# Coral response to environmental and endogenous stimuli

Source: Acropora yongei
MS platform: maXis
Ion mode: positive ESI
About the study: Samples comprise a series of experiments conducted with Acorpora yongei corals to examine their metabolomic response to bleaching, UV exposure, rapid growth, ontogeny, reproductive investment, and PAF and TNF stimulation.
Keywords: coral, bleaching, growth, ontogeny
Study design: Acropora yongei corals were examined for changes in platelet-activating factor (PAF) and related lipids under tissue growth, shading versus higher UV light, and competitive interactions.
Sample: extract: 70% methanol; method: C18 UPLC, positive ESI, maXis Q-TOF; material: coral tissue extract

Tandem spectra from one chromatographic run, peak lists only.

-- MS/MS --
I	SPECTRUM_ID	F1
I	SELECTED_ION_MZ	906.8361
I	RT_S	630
158.9668|20
209.0818|16
226.9522|57
269.9704|20
279.1639|17
294.9444|24
352.9133|20
362.9240|100
423.9496|19
430.9149|100
431.9198|16
472.9058|18
498.9023|62
499.9141|18
511.2576|16
566.8868|33
634.8997|21
904.4085|16

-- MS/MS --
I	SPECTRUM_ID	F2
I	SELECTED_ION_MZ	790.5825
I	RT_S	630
157.0943|18
158.9693|25
184.0733|100
226.9510|54
243.9433|33
255.9209|19
267.0843|18
362.9253|22
447.9021|31
448.9722|21
452.9405|21
465.1950|20
514.8865|20
607.5020|26
610.9379|18
731.4925|34
732.5024|28
787.6038|21

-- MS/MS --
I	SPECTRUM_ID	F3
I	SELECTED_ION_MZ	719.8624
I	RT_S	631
158.9693|15
218.9597|12
226.9523|100
242.9303|11
244.9895|12
310.9305|24
312.9194|12
326.8969|12
348.8946|14
362.9301|46
378.9196|19
448.9342|12
480.5447|12
512.7888|18
519.2716|15
531.8636|12
606.5187|12
717.6227|12

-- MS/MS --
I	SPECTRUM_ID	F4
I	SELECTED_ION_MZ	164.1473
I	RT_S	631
93.0698|8
106.0659|6
107.0754|8
118.0702|7
119.0736|8
120.0814|26
121.0901|13
122.0959|7
128.0018|9
133.0950|11
134.0977|75
135.1051|100
136.1070|7
137.1153|6
146.0823|13
148.1143|11
149.1211|25
164.1461|15

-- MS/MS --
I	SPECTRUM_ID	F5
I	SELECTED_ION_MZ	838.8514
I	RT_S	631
226.9535|100
227.9555|12
294.9438|12
352.8873|13
355.0440|11
362.9254|72
364.9291|19
366.9202|12
381.2965|12
430.9148|83
431.9148|18
432.9099|15
498.8984|34
692.8425|12
699.1797|14
734.4716|13
835.6191|14
836.5917|14

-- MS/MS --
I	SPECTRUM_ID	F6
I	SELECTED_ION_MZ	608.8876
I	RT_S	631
129.9886|19
135.0043|32
158.9666|12
198.9798|10
200.9533|100
201.9551|22
226.9484|25
227.9637|14
255.2306|8
268.9415|8
268.9644|14
270.9459|7
270.9807|29
310.9282|9
323.0297|10
336.9257|13
474.8165|13
562.7805|7

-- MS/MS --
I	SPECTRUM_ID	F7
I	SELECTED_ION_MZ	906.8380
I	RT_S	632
158.9684|18
226.9522|87
242.9226|15
265.9635|17
336.9181|19
353.2014|17
362.9294|100
363.9314|17
430.9118|92
498.9059|66
500.9116|16
566.8882|26
568.9174|16
634.8841|37
635.9013|20
657.6844|19
702.8840|19
904.5934|17

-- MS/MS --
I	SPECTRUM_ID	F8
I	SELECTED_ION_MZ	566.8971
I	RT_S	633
132.9847|5
158.9641|49
160.9716|4
161.0409|4
200.9524|4
226.9532|100
228.9559|5
243.9440|5
276.2652|4
286.1634|6
294.9458|4
388.8764|4
434.8771|4
497.3941|4
501.9718|4
516.8435|4
564.8640|4
565.3229|4

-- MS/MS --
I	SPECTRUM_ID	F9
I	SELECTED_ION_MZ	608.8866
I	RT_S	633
128.0670|14
129.9908|13
132.9916|12
135.0020|15
146.9807|13
158.9628|11
198.9544|11
200.9529|100
201.9549|22
202.9888|13
226.9518|26
265.9640|22
268.9396|14
270.9784|19
336.9265|41
339.8649|12
444.2909|12
606.3519|12

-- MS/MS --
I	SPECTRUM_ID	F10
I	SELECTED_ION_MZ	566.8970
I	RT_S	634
90.9764|5
156.0759|5
156.9922|6
158.9645|56
159.9697|5
200.9538|6
226.9523|100
227.9543|10
228.9633|5
271.1524|5
294.9471|5
298.9035|5
300.2089|5
310.3165|6
320.8944|5
430.9280|6
442.8579|5
543.8085|5

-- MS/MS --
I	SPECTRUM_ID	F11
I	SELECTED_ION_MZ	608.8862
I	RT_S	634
119.9199|6
129.9864|6
133.1065|7
151.0818|6
156.9872|7
200.9526|100
201.9613|6
221.9709|6
226.9556|19
265.9645|14
270.9834|11
283.2557|6
307.2147|6
336.9290|32
338.0223|6
404.9029|6
439.2427|6
605.4513|6

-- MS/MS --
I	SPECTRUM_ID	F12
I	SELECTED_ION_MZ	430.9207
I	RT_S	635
90.9843|19
158.9663|100
160.9722|21
182.8940|11
205.1472|9
226.9505|89
227.9591|8
232.9348|12
241.0564|10
297.0662|8
298.9110|11
312.2879|14
342.3544|10
349.2303|13
357.1705|8
371.1647|9
428.3137|10
429.3148|23

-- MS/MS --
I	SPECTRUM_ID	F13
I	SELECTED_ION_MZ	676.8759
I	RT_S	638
90.9813|25
150.1293|17
200.9524|100
223.0991|18
226.9531|34
227.9526|16
260.0253|15
264.1428|22
270.9831|30
336.9275|83
338.9304|17
339.9717|19
362.9268|17
406.9231|20
524.8104|16
608.3979|16
673.4569|18
674.4127|18

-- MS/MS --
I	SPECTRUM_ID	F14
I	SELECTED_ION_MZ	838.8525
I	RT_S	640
197.9738|7
226.9521|100
227.9575|10
242.9294|8
265.9688|9
270.9756|6
294.9438|17
336.9153|6
362.9263|77
430.9157|68
431.9187|14
432.9474|7
498.9053|14
509.2542|7
566.8893|19
570.8582|6
637.0125|6
835.6176|9

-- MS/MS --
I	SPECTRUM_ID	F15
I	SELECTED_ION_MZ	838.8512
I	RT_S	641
226.9532|100
261.1369|9
294.9398|26
295.2162|11
326.3433|11
362.9275|93
363.9339|13
367.0347|10
370.1525|9
430.9164|92
432.9507|9
498.9030|45
502.8914|9
566.8896|25
634.8682|9
654.5955|9
772.6230|9
816.7884|9

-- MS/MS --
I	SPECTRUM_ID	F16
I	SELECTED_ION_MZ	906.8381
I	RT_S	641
192.0705|11
226.9527|100
270.9811|11
362.9258|81
430.9131|71
431.9183|14
437.1972|11
489.1603|12
498.9025|35
508.0189|11
535.3120|13
566.8938|38
567.8907|17
634.8565|12
645.5199|12
660.8171|11
748.2734|12
872.5849|11

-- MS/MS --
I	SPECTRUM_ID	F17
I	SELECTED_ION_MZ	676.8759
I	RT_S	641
135.0074|15
158.9643|25
160.9719|15
200.9526|100
201.9583|17
218.9187|15
226.9519|53
265.9633|23
336.2465|13
336.9288|48
337.0937|14
338.9780|14
362.9309|17
379.9146|15
405.9274|15
446.9845|15
568.8781|16
674.4799|15

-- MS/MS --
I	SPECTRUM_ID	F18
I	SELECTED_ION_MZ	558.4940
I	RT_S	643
107.9679|45
129.9853|36
158.9647|66
200.9598|91
216.9218|36
218.9215|48
220.9160|42
226.9533|100
230.9212|36
240.9718|40
242.9096|39
330.8975|42
378.9133|36
388.8797|41
418.8299|47
515.3326|49
525.7758|46
540.4567|39

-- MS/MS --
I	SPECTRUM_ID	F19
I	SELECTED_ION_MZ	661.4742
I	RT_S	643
158.9606|27
162.9748|18
200.9560|21
216.9232|14
226.9559|29
265.9596|16
283.1443|15
305.1766|15
333.9467|14
336.9401|18
339.2006|16
386.8572|16
389.8496|14
412.8803|14
490.9034|17
595.1418|16
601.4261|16
661.4651|100

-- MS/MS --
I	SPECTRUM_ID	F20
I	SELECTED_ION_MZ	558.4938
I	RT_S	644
132.9964|30
151.9711|23
158.9695|20
200.9544|36
216.9243|100
218.9187|40
226.9513|40
227.9527|23
240.9262|37
300.9198|29
308.9264|23
376.8989|20
420.8293|25
421.0498|30
502.8830|22
503.4584|21
512.1992|22
519.2631|22

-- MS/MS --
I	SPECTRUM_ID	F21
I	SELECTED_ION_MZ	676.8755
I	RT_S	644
135.0036|50
158.9655|16
200.9538|100
201.9894|15
204.9844|12
226.9514|54
265.9587|12
268.9488|17
270.9794|36
329.2439|13
336.9296|59
337.9316|12
338.9195|13
404.9124|23
430.9377|13
576.3836|14
609.6357|14
650.8756|13

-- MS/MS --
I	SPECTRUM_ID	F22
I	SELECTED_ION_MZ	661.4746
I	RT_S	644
200.9530|13
216.9253|21
225.0778|21
226.9604|18
230.9279|15
243.0810|16
243.1089|15
243.9412|13
252.9689|13
262.9087|13
294.9565|16
350.1935|14
422.9631|18
549.3350|14
550.3238|19
657.6339|13
659.4757|13
661.4655|100

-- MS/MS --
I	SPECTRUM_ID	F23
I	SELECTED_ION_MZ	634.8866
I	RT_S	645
158.9659|15
226.9530|100
227.8272|3
227.9561|11
228.9525|3
270.9960|5
272.9160|3
279.1252|4
294.9425|5
342.8742|3
362.9344|17
394.9138|3
431.9257|3
467.4145|3
498.9083|3
500.4503|3
614.8870|3
632.7709|3

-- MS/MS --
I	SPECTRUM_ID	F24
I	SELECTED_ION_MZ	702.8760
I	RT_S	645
90.9797|5
158.9673|10
175.9555|4
218.9194|7
220.1017|5
226.9535|100
227.9569|5
266.1528|5
270.9928|4
294.9405|10
359.2313|6
362.9265|34
363.9307|6
430.9149|19
431.9381|5
498.9078|5
504.8810|4
566.2723|4

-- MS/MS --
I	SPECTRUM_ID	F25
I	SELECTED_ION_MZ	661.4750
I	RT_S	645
158.9654|28
200.9505|18
223.0998|13
225.0759|13
243.0865|10
309.9916|11
323.9221|12
325.1016|12
336.9303|16
378.1954|10
437.2028|10
489.3204|18
508.8642|11
514.0310|10
591.4999|10
658.5047|13
659.5216|10
661.4681|100

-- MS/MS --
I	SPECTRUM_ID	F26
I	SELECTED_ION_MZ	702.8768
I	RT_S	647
158.9659|15
226.9532|100
227.2708|5
227.9532|9
228.9544|4
232.9128|4
294.9399|22
297.0207|5
361.2467|5
362.9255|41
363.9247|7
430.9115|13
440.8537|5
514.9271|6
555.8708|5
567.9191|5
635.4626|5
636.4581|5

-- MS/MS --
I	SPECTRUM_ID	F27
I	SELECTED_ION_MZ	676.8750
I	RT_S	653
158.9631|47
200.9885|18
216.9141|17
226.9490|37
265.9624|16
267.9753|22
270.9747|49
294.9364|17
336.9238|100
362.9307|28
381.2989|17
404.9153|44
446.8834|19
447.8990|17
452.9305|18
469.9269|17
472.8957|39
542.8922|19

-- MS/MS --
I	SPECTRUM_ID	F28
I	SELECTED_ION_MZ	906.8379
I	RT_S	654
135.0007|17
158.9645|32
226.9501|67
270.9731|16
294.9482|17
309.0324|16
362.9250|54
408.9089|16
430.9105|100
431.9182|16
432.9101|15
498.8972|83
566.8915|61
577.4307|19
634.8522|18
698.7854|15
702.8233|22
903.0744|18

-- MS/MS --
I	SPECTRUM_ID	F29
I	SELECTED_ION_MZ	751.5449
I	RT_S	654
135.0042|38
158.9621|33
216.9156|85
226.9528|100
243.9518|45
269.2236|37
336.9208|42
341.0415|39
363.9220|45
406.9650|35
531.8831|53
573.5208|35
587.8547|44
608.8843|37
663.3622|45
716.7759|50
742.7469|38
749.5759|38

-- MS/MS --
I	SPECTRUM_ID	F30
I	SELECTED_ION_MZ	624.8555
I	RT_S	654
157.0932|12
158.9639|12
200.9510|55
216.9217|26
226.9529|100
230.9201|12
245.0752|14
270.9669|12
283.9909|12
336.9373|12
352.8939|18
385.2657|13
442.7877|12
472.8983|12
476.8752|13
502.8787|12
557.3986|12
581.4452|12
